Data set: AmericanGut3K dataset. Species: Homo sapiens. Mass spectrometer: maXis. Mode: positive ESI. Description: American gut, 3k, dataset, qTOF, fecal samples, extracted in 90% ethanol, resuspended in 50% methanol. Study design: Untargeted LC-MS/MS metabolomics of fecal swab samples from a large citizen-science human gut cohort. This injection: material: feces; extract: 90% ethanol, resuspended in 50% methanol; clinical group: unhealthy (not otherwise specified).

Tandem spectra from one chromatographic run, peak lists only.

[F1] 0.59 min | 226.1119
226.109:100 209.104:5 209.013:5 208.097:11 208.074:6 203.884:6 198.117:10 183.022:8 127.064:6 126.056:10 118.065:5 113.031:6 109.051:8 108.047:16 86.968:6

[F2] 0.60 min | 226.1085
226.110:100 208.100:4 207.060:5 206.062:6 186.960:10 184.205:5 168.955:4 165.098:6 163.060:4 161.969:4 155.977:5 153.983:5 151.084:5 127.060:4 126.052:8 111.043:4 111.029:4 109.100:4 108.046:28 101.061:16

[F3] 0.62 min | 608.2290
608.225:24 590.226:16 548.222:10 492.241:10 409.187:9 404.139:14 403.132:100 385.118:24 375.000:9 287.128:14 245.094:8 222.020:9 218.070:11 214.071:10 206.103:8 200.058:8 188.092:16 182.044:36 168.099:9 168.065:49 138.057:74 126.058:16

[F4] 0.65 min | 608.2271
608.232:41 492.223:29 461.178:8 417.467:8 414.955:9 410.189:10 409.181:14 404.132:16 403.138:96 385.122:10 287.125:16 218.067:10 206.103:17 204.087:17 188.093:22 186.077:15 170.086:18 169.069:9 168.065:35 150.054:9 138.056:100 136.037:20

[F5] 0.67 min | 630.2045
606.135:55 604.892:30 591.229:34 568.189:41 515.190:49 514.202:100 510.982:27 504.899:32 484.245:25 447.023:36 397.161:30 378.137:31 374.046:25 366.014:33 355.024:25 337.041:34 281.109:37 256.074:58 210.071:24 188.088:27 138.060:55 111.841:32

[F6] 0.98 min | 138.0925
138.093:100 135.055:6 125.966:4 124.963:7 120.045:6 119.052:7 93.069:5 78.951:5

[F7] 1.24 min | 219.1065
217.104:100 203.113:15 202.112:78 194.942:14 193.912:22 190.973:22 184.097:49 183.118:18 182.084:16 178.069:16 173.007:16 156.011:15 149.050:21 142.086:13 131.060:25 124.080:20 116.068:13 100.067:21 98.026:51 90.058:15 90.042:15 86.058:16

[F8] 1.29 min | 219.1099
219.110:33 217.106:100 208.054:27 207.054:17 199.851:30 194.939:20 184.102:18 176.931:21 156.106:12 116.041:30 90.056:46

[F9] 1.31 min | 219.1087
219.112:91 217.106:100 200.093:8 195.057:7 194.944:6 176.937:5 175.037:12 130.048:9 90.056:10

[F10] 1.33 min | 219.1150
217.106:100 212.952:21 202.967:15 200.103:28 177.019:14 176.929:23 167.116:23 136.928:14 128.952:14 125.983:13 123.913:17 115.085:16 115.004:17 84.083:16

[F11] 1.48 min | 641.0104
622.026:52 620.055:52 619.954:43 616.020:62 602.023:100 596.900:48 578.130:48 561.978:76 558.021:62 552.960:52 518.010:60 433.318:55 404.983:45 378.823:43 370.824:50 292.909:38 221.959:69

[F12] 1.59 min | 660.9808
658.811:50 653.858:68 647.156:82 603.108:62 577.702:74 575.965:100 566.934:65 547.022:59 544.497:71 264.912:59

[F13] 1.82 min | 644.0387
641.507:45 641.004:100 624.471:53 622.012:26 602.022:44 584.868:34 561.997:79 559.055:32 543.744:32 542.021:39 532.525:39 506.866:32 485.000:35 357.120:56 348.009:29 347.008:48 329.932:37 311.119:31 230.113:42 163.056:29 128.059:52

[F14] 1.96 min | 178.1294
160.011:46 141.095:44 119.046:100 110.070:48 91.060:94

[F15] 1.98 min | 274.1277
274.126:100 271.735:29 266.871:37 259.114:31 257.084:39 231.920:53 219.052:37 205.137:37 194.905:46 129.100:47 125.071:31

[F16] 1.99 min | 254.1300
239.147:100 236.120:6 235.111:7 213.923:10 208.126:7 207.121:25 207.033:8 193.030:8 163.030:6 151.100:8 134.091:7 133.087:89 131.070:12 104.042:6 103.040:16 103.024:7 89.058:13

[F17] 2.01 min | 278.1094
276.115:100 275.107:16 238.930:19 218.108:20 215.140:20 213.923:61 203.940:15 196.084:15 192.073:16 187.103:13 186.085:20 170.966:17 166.062:20 162.044:23 135.080:17 135.043:13 121.027:13 81.070:14

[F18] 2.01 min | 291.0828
291.084:100 289.083:50 281.902:3 280.077:4 269.062:6 269.021:4 263.985:6 262.091:7 261.040:3 257.031:5 231.107:7 231.083:9 228.207:7 215.085:5 205.017:3 195.055:5 192.977:5 189.121:6 177.085:4 143.115:5 133.015:5 124.088:4

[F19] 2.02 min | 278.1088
278.110:45 276.111:100 259.114:10 252.035:12 212.091:12 211.029:9 207.044:15 205.002:15 174.079:15 162.040:9 147.090:9 145.016:9 117.071:15 101.005:11

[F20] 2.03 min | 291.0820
291.083:100 289.092:81 288.942:4 265.090:4 261.162:5 249.043:4 248.030:5 231.090:10 228.161:4 222.005:4 220.874:5 203.064:4 195.056:6 190.046:4 189.124:7 177.930:4 177.048:4 173.987:4 164.107:6 160.998:7 159.034:7 133.968:4

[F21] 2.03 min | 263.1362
263.136:35 261.131:100

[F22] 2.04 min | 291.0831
291.084:91 289.091:100 287.865:3 265.095:3 245.068:3 231.086:3 227.201:4 221.069:9 207.063:3 195.061:3 192.984:3 192.917:3 177.041:3 177.005:3 176.083:3 159.079:4 151.031:3 135.059:5 131.003:4 119.019:4 111.067:4 101.005:6

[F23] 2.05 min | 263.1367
263.137:36 261.132:100 144.067:2

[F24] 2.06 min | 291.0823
291.083:100 289.090:78 289.054:5 283.135:3 275.092:3 273.020:3 272.149:3 260.015:4 239.081:3 235.045:3 233.136:3 228.890:5 221.071:9 215.053:3 207.055:3 205.095:6 195.058:3 189.127:4 177.044:6 174.059:3 118.089:4 89.062:3

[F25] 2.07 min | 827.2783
827.278:100 824.010:9 784.808:12 695.937:10 684.577:9 681.107:11 676.001:17 671.663:10 622.041:14 610.207:10 495.169:10 465.158:29 464.159:13 463.148:37 445.131:16 437.835:9 421.119:9 387.124:14 350.115:13 187.057:9 173.046:10 169.090:12

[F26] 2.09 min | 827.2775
827.285:100 825.268:8 771.263:9 747.003:8 713.240:10 664.982:7 617.008:9 609.203:18 594.005:8 573.075:7 495.164:8 487.572:9 463.864:7 463.143:38 462.445:7 402.817:8 360.089:7 349.110:10 315.090:8 299.064:15 180.088:8 129.054:7

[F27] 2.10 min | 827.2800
827.280:100 713.242:5 644.014:3 611.166:3 609.194:8 591.184:4 495.171:3 465.135:4 464.150:10 463.146:24 454.108:4 445.128:4 388.135:3 387.124:4 349.118:5 317.100:4 317.077:3 299.078:4 234.848:4 171.003:3 154.052:3 129.057:4

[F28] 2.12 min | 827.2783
827.276:100 824.255:4 824.103:3 797.080:3 731.280:4 715.242:6 642.231:4 622.049:5 617.645:5 609.197:10 549.221:4 495.168:8 470.109:3 464.144:5 463.143:32 387.128:3 349.108:6 319.076:8 299.068:11 254.088:3 173.045:6 153.059:4

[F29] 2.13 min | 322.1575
322.159:46 320.229:5 320.110:3 320.045:4 305.144:14 304.145:28 303.140:100 254.767:5 251.089:5 229.050:3 200.105:3 187.898:3 187.085:4 183.086:6 182.082:24 174.972:3 174.042:4 164.074:12 163.012:4 142.106:4 136.077:4 119.051:3

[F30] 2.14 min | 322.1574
322.153:43 304.904:3 304.144:13 303.142:100 303.104:5 302.098:3 299.299:4 295.889:4 284.737:3 278.093:3 277.098:3 277.008:3 276.099:3 220.075:4 182.080:27 174.057:4 166.079:4 164.072:17 160.116:4 137.081:3 136.078:7 82.066:5

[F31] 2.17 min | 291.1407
291.142:100 289.135:6 288.053:7 285.134:11 259.113:20 246.117:5 231.971:6 226.129:5 219.030:6 211.127:5 188.067:10 187.089:5 131.058:7 115.966:6

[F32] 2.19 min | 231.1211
231.123:100 212.006:9 208.139:13 202.129:8 192.912:9 184.930:9

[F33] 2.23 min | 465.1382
465.138:100 455.173:8 444.196:6 406.056:7 404.189:9 398.864:6 398.184:8 379.125:6 367.126:9 362.176:11 353.963:8 350.037:7 349.019:6 323.204:6 320.138:7 283.113:9 267.103:6 219.132:6 183.109:7 177.052:5 133.087:8 84.044:9

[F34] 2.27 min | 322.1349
322.137:28 320.139:100 319.381:3 319.135:5 303.132:4 262.135:5 262.085:2 261.109:2 225.901:3 221.082:2 207.044:2 193.073:4 173.110:2 145.015:3 111.120:4 87.049:2

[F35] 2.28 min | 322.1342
322.135:17 320.140:100 319.138:7 263.141:2 262.137:10 261.133:3 207.054:2 164.073:2

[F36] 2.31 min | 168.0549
168.056:100 163.029:5 159.048:3 155.044:5 150.994:3 148.057:11 147.044:5 146.044:4 143.998:5 139.055:24 135.050:4 134.023:4 133.032:4 127.008:4 126.045:16 125.990:4 122.057:3 121.087:4 117.037:9 113.040:8 100.034:5 84.959:10

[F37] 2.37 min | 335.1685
335.170:100 333.118:49 320.173:8 304.155:5 303.144:97 303.110:5 299.794:5 288.140:8 285.061:8 259.168:6 245.116:7 228.110:7 219.134:6 218.016:6 205.045:8 180.106:5 173.123:6 159.092:4 158.070:5 139.079:5 132.068:9 120.080:7

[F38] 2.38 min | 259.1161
259.115:100 239.143:4 238.116:10 233.142:6 232.094:8 225.147:12 222.020:10 217.046:11 188.074:5 180.098:7 178.055:6 172.947:8 165.066:5 117.056:5 106.081:5 86.099:9

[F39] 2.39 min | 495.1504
495.152:100 457.258:6 455.240:6 449.203:8 448.140:5 433.267:7 431.196:7 418.150:7 397.985:6 375.199:7 312.105:6 304.046:6 253.119:5 240.083:6 213.055:6 180.101:6 171.120:5 164.997:5 133.065:5 130.998:7 120.078:6 81.035:6

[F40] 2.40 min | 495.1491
495.150:100 493.097:6 471.018:5 439.166:6 418.210:8 416.208:6 376.205:5 375.208:14 335.164:7 331.174:5 330.047:6 316.055:5 294.176:6 274.124:6 270.108:4 257.027:5 229.092:4 187.092:5 184.105:4 183.073:7 159.976:5 126.054:5

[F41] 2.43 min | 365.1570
365.158:100 363.162:95 306.159:2 305.159:7

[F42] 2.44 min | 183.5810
181.040:28 178.114:4 164.025:3 163.028:10 162.988:4 161.066:100 159.971:3 156.963:6 148.058:18 145.020:15 141.957:5 139.051:49 137.093:4 135.049:9 131.973:5 126.046:13 117.037:4 115.978:4 113.964:4 100.990:6 100.972:6 100.025:4

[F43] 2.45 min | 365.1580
365.160:22 363.163:100 305.156:11

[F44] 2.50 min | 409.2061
409.206:100 407.186:22 392.184:5 391.197:23 390.207:5 351.001:5 345.188:4 345.159:5 327.141:4 321.876:5 312.861:4 307.061:4 296.085:7 288.155:4 278.228:4 252.974:4 246.078:5 242.111:6 239.138:4 210.042:5 179.040:4 121.030:4

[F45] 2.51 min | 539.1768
539.175:100 523.246:4 522.253:5 520.255:4 514.500:4 472.021:4 467.955:4 466.395:4 440.146:5 421.248:4 419.225:12 391.946:4 386.008:4 381.172:4 371.157:5 329.881:5 239.083:5 234.069:4 227.080:3 142.939:8 137.061:3 136.082:4

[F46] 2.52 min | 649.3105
649.312:100 632.260:7 632.227:9 543.462:8 539.000:7 532.265:8 508.278:7 497.243:7 493.503:8 479.174:11 411.144:10 409.092:7 401.183:7 367.181:8 366.105:11 340.106:13 325.095:17 295.086:9 272.046:9 255.104:7 204.024:8 84.082:20

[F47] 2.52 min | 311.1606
311.159:100 309.180:62 306.084:10 291.170:6 289.148:6 282.103:7 269.135:10 243.136:11 233.028:9 211.114:21 209.127:29 204.046:7 193.098:17 187.157:6 163.026:9 157.081:11 147.093:10 137.038:7 126.984:7 113.044:7

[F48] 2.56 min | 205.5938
190.044:7 189.043:15 184.082:8 183.174:7 183.079:100 181.035:14 177.045:4 173.070:7 170.045:6 163.028:66 162.046:5 161.066:96 160.121:5 160.054:4 148.059:25 147.049:6 145.017:13 139.052:25 139.005:9 126.045:9 113.035:5 100.026:5

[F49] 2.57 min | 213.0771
213.077:100 210.932:7 205.012:8 196.132:7 191.060:32 183.075:9 178.997:15 177.098:7 167.073:6 161.063:16 160.048:33 159.048:10 148.042:12 147.981:10 147.039:37 146.047:12 139.051:12 139.035:11 138.031:14 134.976:7 113.031:9 89.059:15

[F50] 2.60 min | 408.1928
408.192:100 350.189:8 349.185:52

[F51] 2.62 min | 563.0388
549.273:5 510.001:5 483.254:5 482.264:18 481.261:35 443.113:5 406.165:4 381.064:4 311.023:6 295.013:9 294.020:11 293.100:5 293.015:100 292.971:6 292.928:5 292.809:4 290.973:5 271.026:4 203.185:4 178.134:4 89.060:6 86.066:4

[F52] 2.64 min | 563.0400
561.193:14 549.266:10 547.336:8 543.101:13 541.087:9 512.991:12 482.259:27 481.261:18 441.998:10 439.255:9 423.275:12 396.970:10 394.835:10 375.026:9 324.122:10 301.103:12 294.015:20 293.014:100 267.102:17 204.098:8 201.082:10 155.045:10

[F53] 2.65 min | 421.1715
421.168:100 419.196:1 364.655:1 364.164:3 363.162:8 339.213:1 329.075:1 325.765:1 323.107:1 305.158:2 304.153:1 275.107:1 271.038:1 268.083:1 248.058:1 233.903:1 182.998:1 181.924:1 151.100:1 140.074:1 116.078:1 89.041:1

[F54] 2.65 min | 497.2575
497.256:100 495.317:11 495.235:32 495.168:16 494.262:10 491.993:9 479.253:30 479.205:11 478.109:12 438.239:9 418.157:9 348.075:11 317.178:10 261.131:9 261.111:9 244.142:10 234.023:10 231.077:9 221.076:9 181.100:11 159.036:11 123.083:9

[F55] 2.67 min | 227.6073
225.065:33 215.059:9 208.099:16 207.054:63 206.100:19 205.093:100 203.885:8 196.088:12 190.049:9 189.045:35 183.079:61 181.042:15 174.070:14 168.990:7 163.028:64 161.067:44 148.062:8 145.144:7 145.019:36 139.049:8 117.038:6 109.066:6

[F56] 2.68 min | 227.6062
226.103:5 225.062:15 223.048:6 208.099:7 207.056:48 205.093:100 192.048:4 189.044:28 183.079:38 181.038:17 163.027:31 161.065:71 152.058:17 148.059:5 145.017:15 139.052:33 126.043:8 124.988:6 122.903:6 119.001:5 117.040:4 89.063:5

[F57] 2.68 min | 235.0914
235.093:100 226.087:6 223.028:9 220.014:6 213.086:10 205.047:7 205.020:15 204.074:17 191.061:10 183.065:15 182.061:10 181.056:7 178.840:10 161.062:13 160.048:23 147.039:45 145.041:6 139.052:7 137.037:7 134.968:6 126.048:6 89.056:6

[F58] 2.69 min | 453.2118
453.212:23 451.215:100 394.213:3 393.209:15

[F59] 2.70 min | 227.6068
226.066:6 225.068:15 218.098:6 209.061:6 208.107:6 207.055:50 205.137:7 205.092:100 204.957:6 189.044:46 183.079:62 181.044:10 174.071:14 163.026:14 161.065:66 152.063:6 148.051:7 145.017:27 141.048:7 118.999:8 106.010:9 102.989:7

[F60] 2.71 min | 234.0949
234.092:100 213.085:10 211.134:9 207.058:25 205.091:17 205.017:11 204.006:8 203.082:10 188.927:8 183.081:55 182.062:8 179.003:15 174.073:10 159.049:16 152.065:10 148.059:15 148.034:10 147.048:10 139.052:25 138.052:15 138.038:15 134.972:8

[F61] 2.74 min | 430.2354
430.239:8 416.253:7 415.256:100 415.196:4 383.227:5 371.232:4 327.206:8 283.175:5 279.142:4 235.118:8 221.139:7 191.091:7 177.113:28 175.095:4 147.065:4 133.087:67 131.070:5 121.086:4 103.076:4 103.040:36 89.060:65 87.045:6

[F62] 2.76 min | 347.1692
347.170:100 345.150:6 323.371:7 303.177:6 303.123:5 244.198:7 243.161:8 241.163:6 239.029:5 235.155:8 229.097:5 224.057:5 185.039:8 164.027:7 151.045:6 146.978:6 135.023:5 125.060:8 116.989:5 116.070:13 107.050:5 95.049:6

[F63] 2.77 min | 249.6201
240.117:6 234.076:5 233.071:46 227.106:100 225.064:14 218.097:6 207.055:70 205.091:19 196.088:6 189.047:31 183.078:30 181.040:10 174.077:8 163.026:22 161.136:5 161.065:47 152.065:5 148.060:7 145.018:26 126.043:7 100.994:5 100.963:5
